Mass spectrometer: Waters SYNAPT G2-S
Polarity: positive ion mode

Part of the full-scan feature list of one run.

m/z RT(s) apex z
536.1640 550 1.0e3 -
348.0120 554 6.5e3 -
328.0283 554 6.4e3 -
526.9549 554 5.6e3 -
381.2503 554 3.7e3 -
203.9313 554 2.6e3 -
361.3650 554 1.6e3 -
365.1559 554 1.5e3 -
409.2819 554 1.4e3 -
514.5329 554 1.3e3 -
240.2689 554 1.2e3 -
439.1925 554 9.1e2 -
597.7302 559 6.1e3 -
548.1501 559 4.1e3 -
779.1494 559 3.5e3 -
781.1491 559 2.6e3 -
190.8909 562 7.3e3 -
156.0424 562 4.3e3 -
407.2042 562 4.1e3 -
244.1183 562 3.1e3 -
160.8802 566 2.0e3 -
529.8458 571 6.8e3 -
222.8234 571 3.0e3 -
267.1101 571 1.9e3 -
224.8208 571 1.6e3 -
137.0460 575 6.7e3 -
246.0043 575 5.8e3 -
844.6063 575 5.1e3 -
249.0039 575 3.6e3 -
724.7232 575 2.9e3 -
374.7497 575 1.1e3 -
192.9066 580 5.6e3 -
250.9121 580 4.8e3 -
351.0676 580 4.2e3 -
737.7206 580 4.0e3 -
526.7707 583 8.2e3 -
708.6923 583 8.2e3 -
428.7945 583 8.0e3 -
624.7486 583 7.9e3 -
388.8595 583 7.3e3 -
762.6585 583 6.8e3 -
512.7376 583 6.2e3 -
722.7223 583 5.9e3 -
488.8350 583 5.6e3 -
846.6024 583 5.5e3 -
764.6584 583 5.4e3 -
626.7459 583 5.3e3 -
746.6290 583 5.2e3 1
568.7044 583 4.5e3 -
470.7278 583 4.4e3 -
664.6836 583 4.2e3 -
648.6507 583 4.2e3 -
292.8817 583 4.1e3 -
650.6508 583 3.7e3 -
545.0067 583 3.6e3 -
430.7928 583 3.5e3 -
318.7836 583 1.1e3 -
550.6747 588 8.4e3 -
468.7292 588 7.8e3 -
566.7056 588 7.6e3 -
414.7615 588 7.0e3 -
372.7511 588 6.3e3 -
508.6643 588 6.0e3 -
552.6737 588 4.8e3 -
606.6410 588 4.5e3 -
704.6180 588 3.4e3 -
608.6406 588 3.3e3 -
706.6157 588 3.3e3 -
788.5630 588 2.9e3 -
786.5612 588 2.7e3 -
359.9908 592 8.1e3 -
160.9015 592 1.6e3 -
705.1280 592 1.2e3 -
320.0735 596 5.2e3 -
835.3591 596 3.2e3 -
815.3828 596 2.5e3 -
290.0627 596 2.1e3 -
365.1554 596 1.5e3 -
706.1297 596 9.6e2 -
322.0354 600 7.0e3 -
284.0791 600 5.4e3 -
369.2485 600 4.4e3 -
241.1543 600 3.9e3 -
192.1230 600 3.1e3 -
100.0759 600 2.3e3 -
611.1858 600 1.4e3 -
483.2187 600 1.2e3 -
439.1924 600 1.1e3 -
334.3366 600 1.0e3 -
754.7779 604 5.3e3 2
381.2498 604 3.5e3 -
171.1492 604 2.9e3 -
307.0433 604 2.4e3 -
283.0613 604 1.7e3 -
458.4703 604 1.4e3 -
326.3778 604 1.0e3 -
558.3629 609 1.9e3 -
341.0177 609 1.2e3 -
585.1387 613 5.8e3 -
216.1227 613 5.1e3 -
742.3342 613 3.5e3 -
735.8030 613 3.3e3 2
186.1059 613 2.4e3 -
534.2925 613 1.6e3 -
124.0869 618 6.4e3 -
279.6854 618 6.0e3 -
304.1982 618 6.0e3 -
361.2071 618 5.6e3 -
266.1229 618 5.6e3 -
213.1231 618 5.5e3 -
170.0924 618 4.1e3 -
234.0972 618 3.8e3 -
178.1071 618 3.2e3 -
265.1121 618 3.1e3 -
610.1818 618 3.0e3 -
268.0516 618 2.1e3 -
308.2175 618 2.0e3 -
612.1804 618 1.7e3 -
144.0478 618 1.7e3 -
409.1816 618 1.5e3 -
350.2275 618 1.5e3 -
357.2482 618 1.4e3 -
283.1216 621 6.3e3 -
137.0599 621 5.4e3 -
834.2366 621 3.9e3 1
682.3850 621 3.9e3 -
686.1993 621 3.7e3 -
246.1810 621 3.3e3 -
208.1694 621 3.0e3 -
761.2163 621 2.8e3 -
175.1190 621 2.7e3 -
188.1755 621 2.6e3 -
274.1871 625 7.2e3 -
233.0587 625 6.5e3 -
162.0222 625 5.9e3 -
836.4678 625 3.1e3 -
250.0924 625 2.9e3 -
280.0964 625 1.9e3 -
175.0719 625 1.6e3 -
825.0442 630 7.2e3 -
511.2963 630 6.3e3 2
824.8373 630 5.9e3 -
503.3165 630 4.7e3 -
238.1185 630 4.4e3 -
356.0846 630 4.4e3 -
825.2392 630 4.3e3 -
329.0732 630 3.8e3 -
482.3073 630 2.6e3 -
184.0911 630 2.4e3 -
300.1182 630 2.1e3 -
670.2936 630 1.5e3 -
148.0607 634 4.6e3 -
632.3370 634 1.6e3 -
502.2039 634 1.5e3 -
758.2187 642 8.4e3 -
452.1858 642 8.4e3 -
832.2368 642 6.8e3 1
684.1998 642 6.7e3 -
760.2169 642 5.2e3 -
685.2013 642 4.8e3 -
434.1756 642 4.2e3 -
123.0554 642 4.1e3 -
687.2029 642 3.0e3 -
672.3576 642 2.3e3 -
611.1815 647 1.9e3 -
405.0073 651 6.5e3 -
116.0706 651 6.3e3 -
286.1391 651 3.3e3 -
256.0815 655 7.1e3 -
238.0712 655 5.8e3 -
367.1969 655 4.8e3 -
240.2319 655 3.8e3 -
134.0449 655 3.4e3 -
190.0970 655 3.0e3 -
297.1440 655 2.1e3 -
268.2630 655 1.5e3 -
310.1755 660 6.3e3 -
321.0576 660 3.9e3 -
629.8231 660 3.7e3 -
513.2692 660 2.6e3 -
288.1059 668 6.5e3 -
774.3485 672 8.1e3 1
200.0403 672 6.7e3 -
331.2073 672 2.6e3 -
332.9516 677 7.9e3 -
602.9191 677 6.8e3 -
763.3535 677 4.0e3 -
652.3053 677 2.7e3 -
340.1596 681 5.3e3 -
837.3516 681 2.1e3 -
752.3662 685 2.4e3 -
689.2086 685 2.0e3 -
217.1046 685 1.7e3 -
749.3647 690 4.6e3 -
550.1249 693 6.1e3 -
822.3945 693 2.0e3 -
143.0316 698 7.9e3 -
346.0271 698 7.7e3 -
242.6414 698 6.3e3 -
260.0530 698 3.7e3 -
